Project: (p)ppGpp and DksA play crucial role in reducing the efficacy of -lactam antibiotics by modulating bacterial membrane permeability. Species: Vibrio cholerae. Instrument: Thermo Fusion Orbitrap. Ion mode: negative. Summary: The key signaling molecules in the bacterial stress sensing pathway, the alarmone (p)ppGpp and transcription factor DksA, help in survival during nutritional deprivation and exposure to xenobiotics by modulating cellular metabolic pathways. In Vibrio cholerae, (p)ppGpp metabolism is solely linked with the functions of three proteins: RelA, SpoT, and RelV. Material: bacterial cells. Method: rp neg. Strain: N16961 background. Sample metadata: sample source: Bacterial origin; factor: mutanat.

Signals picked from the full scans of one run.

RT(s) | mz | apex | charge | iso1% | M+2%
792 | 143.1076 | 4.0e3 | - | - | -
792 | 262.9119 | 3.2e3 | - | - | -
794 | 222.9848 | 3.8e3 | - | - | -
794 | 201.9323 | 3.4e3 | - | - | -
794 | 617.2250 | 3.0e3 | - | - | -
796 | 91.0145 | 1.5e4 | - | - | -
796 | 167.8366 | 1.1e4 | - | - | -
796 | 395.8647 | 4.9e3 | - | - | -
796 | 199.8994 | 4.4e3 | - | - | -
796 | 201.1132 | 3.5e3 | - | - | -
796 | 598.8542 | 2.5e3 | - | - | -
798 | 197.8898 | 3.3e4 | - | - | -
798 | 216.8771 | 2.5e4 | - | - | -
798 | 102.9486 | 2.5e4 | - | - | -
798 | 136.8630 | 2.2e4 | - | - | -
798 | 170.8708 | 2.1e4 | - | - | -
798 | 191.8550 | 2.1e4 | - | - | -
798 | 241.8992 | 1.8e4 | - | - | -
798 | 136.9096 | 1.7e4 | - | - | -
798 | 172.8678 | 1.7e4 | - | - | -
798 | 141.8680 | 1.6e4 | - | - | -
798 | 188.9331 | 1.5e4 | - | - | -
798 | 343.8937 | 1.5e4 | - | - | -
798 | 194.9243 | 1.4e4 | - | - | -
798 | 224.9088 | 1.4e4 | - | - | -
798 | 182.8966 | 1.4e4 | - | - | -
798 | 163.9287 | 1.3e4 | - | - | -
798 | 185.8656 | 1.3e4 | - | - | -
798 | 153.8998 | 1.2e4 | - | - | -
798 | 126.8809 | 1.1e4 | - | - | -
798 | 199.8868 | 1.0e4 | - | - | -
798 | 143.8650 | 9.7e3 | - | - | -
798 | 158.8466 | 6.0e3 | - | - | -
798 | 159.8786 | 5.4e3 | - | - | -
798 | 200.9653 | 4.0e3 | - | - | -
798 | 238.9571 | 3.8e3 | - | - | -
798 | 232.9350 | 3.0e3 | - | - | -
798 | 127.0030 | 2.6e3 | - | - | -
799 | 186.9340 | 7.5e3 | - | - | -
799 | 91.2348 | 6.5e3 | - | - | -
799 | 90.7729 | 5.8e3 | - | - | -
799 | 410.9353 | 5.2e3 | - | - | -
799 | 338.9165 | 3.9e3 | - | - | -
799 | 155.0712 | 3.2e3 | - | - | -
799 | 535.5862 | 2.6e3 | - | - | -
801 | 318.9297 | 4.7e3 | - | - | -
801 | 208.9415 | 3.3e3 | - | - | -
805 | 91.0124 | 8.8e3 | - | - | -
805 | 173.5500 | 5.7e3 | - | - | -
805 | 391.9154 | 5.7e3 | - | - | -
805 | 565.0484 | 4.6e3 | - | - | -
805 | 327.8594 | 3.9e3 | - | - | -
805 | 435.8574 | 3.9e3 | - | - | -
807 | 102.0195 | 2.2e4 | - | - | -
807 | 172.9579 | 3.4e3 | - | - | -
808 | 459.8844 | 5.2e3 | - | - | -
808 | 194.8557 | 3.9e3 | - | - | -
808 | 133.0141 | 3.8e3 | - | - | -
808 | 334.8802 | 3.4e3 | - | - | -
808 | 357.8730 | 3.2e3 | - | - | -
808 | 367.9069 | 3.2e3 | - | - | -
808 | 147.9700 | 2.8e3 | - | - | -
810 | 134.0471 | 3.1e4 | - | - | -
810 | 142.9750 | 4.6e3 | - | - | -
810 | 482.8995 | 3.7e3 | - | - | -
810 | 204.9934 | 3.2e3 | - | - | -
810 | 250.1451 | 3.1e3 | - | - | -
812 | 159.9862 | 3.9e3 | - | - | -
812 | 203.8863 | 3.1e3 | - | - | -
812 | 343.8675 | 2.8e3 | - | - | -
814 | 74.0246 | 4.8e3 | - | - | -
814 | 385.8802 | 3.4e3 | - | - | -
815 | 436.8774 | 3.8e3 | - | - | -
815 | 146.0457 | 3.2e3 | - | - | -
815 | 196.9466 | 3.1e3 | - | - | -
815 | 313.8807 | 2.9e3 | - | - | -
817 | 438.8739 | 3.9e3 | - | - | -
817 | 232.9350 | 3.1e3 | - | - | -
819 | 137.8989 | 3.9e3 | - | - | -
819 | 440.9118 | 3.1e3 | - | - | -
819 | 385.8679 | 2.8e3 | - | - | -
819 | 504.8652 | 2.4e3 | - | - | -
821 | 91.0141 | 1.4e4 | - | - | -
821 | 291.8838 | 2.8e3 | - | - | -
821 | 392.9304 | 2.7e3 | - | - | -
822 | 134.0471 | 3.0e4 | - | - | -
822 | 404.0576 | 5.4e3 | - | - | -
822 | 162.9398 | 3.9e3 | - | - | -
822 | 181.9766 | 3.5e3 | - | - | -
824 | 168.9489 | 1.4e4 | - | - | -
824 | 359.8714 | 3.8e3 | - | - | -
824 | 388.8748 | 2.5e3 | - | - | -
824 | 510.8818 | 2.5e3 | - | - | -
826 | 561.5403 | 5.7e3 | - | - | -
826 | 459.8845 | 4.1e3 | - | - | -
826 | 203.8863 | 2.5e3 | - | - | -
828 | 269.2125 | 4.0e3 | - | - | -
828 | 169.0869 | 3.6e3 | - | - | -
828 | 177.8447 | 3.6e3 | - | - | -
830 | 157.8629 | 3.1e3 | - | - | -
